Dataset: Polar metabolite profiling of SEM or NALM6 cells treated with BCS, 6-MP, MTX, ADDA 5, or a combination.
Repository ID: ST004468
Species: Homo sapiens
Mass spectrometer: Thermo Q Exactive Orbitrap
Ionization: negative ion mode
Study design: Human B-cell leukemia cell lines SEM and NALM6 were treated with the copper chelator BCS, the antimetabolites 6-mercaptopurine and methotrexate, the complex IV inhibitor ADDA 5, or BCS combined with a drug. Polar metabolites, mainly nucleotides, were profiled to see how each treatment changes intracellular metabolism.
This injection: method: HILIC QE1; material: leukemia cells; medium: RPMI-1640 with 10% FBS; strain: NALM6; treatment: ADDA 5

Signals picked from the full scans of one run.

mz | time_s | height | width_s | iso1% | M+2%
108.009 | 179 | 6.2e5 | 10 | - | -
99.009 | 179 | 6.0e5 | 45 | - | -
125.978 | 179 | 5.9e5 | 6 | - | -
115.972 | 179 | 5.6e5 | 10 | - | -
335.947 | 179 | 5.5e5 | 20 | - | -
139.994 | 179 | 5.3e5 | 14 | - | -
150.002 | 179 | 5.2e5 | 10 | - | -
139.051 | 179 | 4.9e5 | 8 | - | -
213.963 | 179 | 4.8e5 | 6 | - | -
246.990 | 179 | 4.4e5 | 8 | - | -
95.980 | 179 | 4.0e5 | 6 | - | -
367.971 | 183 | 6.4e6 | 3 | 18 | -
193.008 | 183 | 6.2e6 | 11 | - | -
321.985 | 183 | 6.0e6 | 4 | 18 | -
156.959 | 183 | 5.7e6 | 13 | - | -
185.969 | 183 | 5.6e6 | 13 | - | -
200.956 | 183 | 5.2e6 | 13 | - | -
135.986 | 183 | 5.1e6 | 11 | - | -
261.966 | 183 | 4.6e6 | 3 | - | -
151.981 | 183 | 4.3e6 | 10 | - | -
213.992 | 183 | 4.2e6 | 6 | - | -
164.018 | 183 | 4.2e6 | 10 | - | -
138.002 | 183 | 3.6e6 | 10 | - | -
151.964 | 183 | 3.6e6 | 11 | - | -
108.975 | 183 | 3.4e6 | 11 | - | -
167.005 | 183 | 3.4e6 | 10 | - | -
138.968 | 183 | 3.2e6 | 11 | - | -
854.882 | 183 | 3.2e6 | 14 | - | -
261.959 | 183 | 3.0e6 | 6 | 15 | 19
492.933 | 183 | 2.9e6 | 3 | - | -
141.955 | 183 | 2.9e6 | 11 | - | -
229.977 | 183 | 2.9e6 | 6 | - | -
144.959 | 183 | 2.8e6 | 11 | - | -
490.954 | 183 | 2.5e6 | 4 | - | -
128.964 | 183 | 2.5e6 | 11 | - | -
395.000 | 183 | 2.3e6 | 3 | - | -
162.002 | 183 | 2.1e6 | 6 | - | -
123.986 | 183 | 2.0e6 | 13 | - | -
277.944 | 183 | 2.0e6 | 6 | - | -
277.962 | 183 | 1.9e6 | 6 | - | -
